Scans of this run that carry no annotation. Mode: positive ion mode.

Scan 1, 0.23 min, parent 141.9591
82.0660; 32 | 84.0833; 26 | 119.0198; 35 | 126.0503; 18 | 127.0626; 100

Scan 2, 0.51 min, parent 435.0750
109.0307; 7 | 126.0486; 5 | 129.0210; 11 | 139.0052; 5 | 144.1015; 8 |
153.0305; 4 | 163.1242; 6 | 210.1122; 5 | 212.0586; 6 | 215.0142; 20 |
215.0580; 7 | 215.0904; 6 | 226.0833; 5 | 226.1100; 6 | 229.0322; 100 |
230.0389; 7 | 231.0834; 5 | 240.0869; 16 | 243.0486; 5 | 243.0854; 52 |
244.0867; 8 | 245.0602; 6 | 269.1104; 8

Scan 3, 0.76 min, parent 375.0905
110.0583; 4 | 111.0096; 6 | 129.0188; 4 | 139.0419; 4 | 164.0405; 4 |
183.0594; 5 | 185.0413; 8 | 201.0727; 5 | 215.0127; 16 | 215.0912; 8 |
315.0699; 7 | 329.0498; 9 | 375.0899; 100

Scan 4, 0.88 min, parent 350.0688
107.0189; 17 | 111.0063; 34 | 120.0091; 29 | 129.0170; 24 | 134.0057; 21 |
134.0229; 16 | 139.0032; 69 | 143.0096; 38 | 144.0080; 31 | 148.0218; 18 |
153.0134; 46 | 156.9993; 43 | 157.0253; 93 | 157.0497; 20 | 158.9948; 24 |
166.0033; 61 | 168.0010; 17 | 171.0142; 22 | 177.0079; 22 | 180.0177; 30 |
182.0154; 16 | 185.0451; 17 | 186.9938; 18 | 187.0287; 18 | 189.0050; 20 |
191.0232; 17 | 194.0168; 17 | 203.0214; 100 | 205.0041; 27 | 205.0384; 30 |
215.0229; 17 | 217.0363; 30 | 233.0354; 31 | 240.0396; 36 | 251.0447; 37 |
295.0349; 17

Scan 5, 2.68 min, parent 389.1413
245.0984; 5 | 327.1362; 13 | 329.1230; 7 | 371.1329; 3 | 389.1405; 100

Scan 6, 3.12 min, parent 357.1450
117.0326; 3 | 119.0493; 6 | 121.0609; 4 | 123.0458; 5 | 135.1189; 4 |
137.0611; 5 | 145.0291; 20 | 147.0447; 100 | 148.0461; 12 | 151.0397; 6 |
165.0576; 3 | 177.0548; 33 | 178.0601; 4 | 179.0690; 4 | 218.1183; 36 |
219.1243; 8 | 261.0806; 3

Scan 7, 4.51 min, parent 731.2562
127.0400; 9 | 147.0478; 5 | 179.0355; 12 | 195.0257; 6 | 197.0427; 6 |
205.0501; 6 | 273.0724; 5 | 303.0883; 16 | 305.0960; 12 | 329.1037; 70 |
330.1048; 15 | 381.1386; 5 | 421.1353; 9 | 423.1440; 100 | 424.1470; 28 |
425.0867; 31 | 425.1486; 6 | 426.0904; 10 | 431.1263; 6 | 449.1453; 7 |
728.2303; 6 | 729.2966; 6

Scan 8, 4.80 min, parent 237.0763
133.0991; 4 | 136.0525; 8 | 137.0143; 7 | 137.0586; 5 | 142.1237; 22 |
147.0102; 5 | 151.0390; 12 | 166.0678; 7 | 177.0164; 5 | 177.0546; 5 |
178.0279; 5 | 179.0356; 12 | 191.0316; 26 | 193.0504; 37 | 194.0557; 6 |
207.0304; 100 | 208.0321; 7 | 209.0323; 7 | 221.0431; 11 | 222.0534; 46 |
225.0398; 4 | 237.0751; 17

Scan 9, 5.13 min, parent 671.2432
108.0451; 35 | 137.1319; 21 | 151.0500; 18 | 193.0487; 9 | 210.0613; 3 |
215.0184; 6 | 227.1427; 5 | 244.1708; 4 | 287.1743; 5 | 300.0720; 100 |
301.0753; 14 | 326.0494; 4 | 343.0768; 34 | 344.0794; 6 | 345.1679; 4 |
462.1856; 5 | 671.2451; 9

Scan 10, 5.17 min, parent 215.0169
118.0417; 5 | 146.0355; 6 | 161.0597; 3 | 174.0313; 31 | 175.0361; 4 |
202.0261; 100 | 203.0298; 7

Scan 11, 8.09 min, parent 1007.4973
351.1563; 100 | 352.1603; 20 | 353.1622; 3 | 369.1666; 28 | 370.1678; 9 |
679.3188; 4

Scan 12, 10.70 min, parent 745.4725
148.9973; 32 | 170.9811; 8 | 195.0018; 18 | 284.8074; 6 | 301.2141; 8 |
467.2614; 8 | 468.2701; 5 | 489.2368; 6 | 575.5047; 14 | 576.5070; 8 |
599.5020; 13 | 600.5099; 12 | 601.5130; 7 | 602.5189; 6 | 621.4843; 15 |
622.4806; 5 | 623.4883; 8 | 743.4596; 6 | 745.4751; 100

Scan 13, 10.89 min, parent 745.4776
148.9987; 17 | 170.9791; 6 | 190.9037; 4 | 325.2127; 5 | 467.2586; 10 |
468.2608; 4 | 489.2325; 8 | 575.5037; 7 | 599.5061; 8 | 600.5093; 4 |
601.5193; 5 | 602.5233; 5 | 621.4894; 8 | 623.5008; 5 | 743.4670; 6 |
745.4747; 100

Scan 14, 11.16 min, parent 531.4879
529.3613; 4 | 531.4855; 100

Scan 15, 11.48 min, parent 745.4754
195.0031; 5 | 301.2137; 9 | 325.2125; 4 | 467.2282; 4 | 467.2580; 6 |
489.2367; 7 | 551.5106; 4 | 621.4888; 5 | 745.4775; 100

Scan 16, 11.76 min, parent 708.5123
439.1992; 7 | 495.2643; 66 | 496.2688; 21 | 551.3296; 82 | 552.3345; 29 |
553.3393; 6 | 607.3925; 100 | 608.3894; 41 | 609.3983; 10 | 663.4537; 81 |
664.4554; 37 | 665.4602; 14 | 686.1246; 3 | 686.4598; 3 | 705.4579; 5 |
708.5096; 4

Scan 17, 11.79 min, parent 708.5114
439.2083; 17 | 495.2724; 66 | 496.2165; 5 | 496.2704; 28 | 497.2609; 6 |
551.3296; 91 | 552.3366; 41 | 607.3932; 100 | 608.3975; 38 | 609.3928; 12 |
663.4548; 70 | 664.3953; 6 | 664.4574; 33 | 665.4583; 8 | 686.7960; 6 |
705.4670; 5

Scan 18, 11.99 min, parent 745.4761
148.9983; 7 | 170.9796; 7 | 301.2141; 11 | 325.2121; 5 | 465.2355; 5 |
467.2567; 10 | 489.2377; 9 | 621.4891; 5 | 745.4744; 100

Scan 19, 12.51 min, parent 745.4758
170.9799; 8 | 301.2118; 8 | 325.2126; 5 | 465.2446; 6 | 467.2512; 11 |
489.2372; 6 | 745.4752; 100

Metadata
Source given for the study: food metagenome
Acquired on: maXis
Preparation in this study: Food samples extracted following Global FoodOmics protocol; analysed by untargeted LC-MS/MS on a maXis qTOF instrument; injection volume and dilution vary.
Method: dilution 1x
Material: dried lemon
Data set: GFOP - subsets - Qemistree
MassIVE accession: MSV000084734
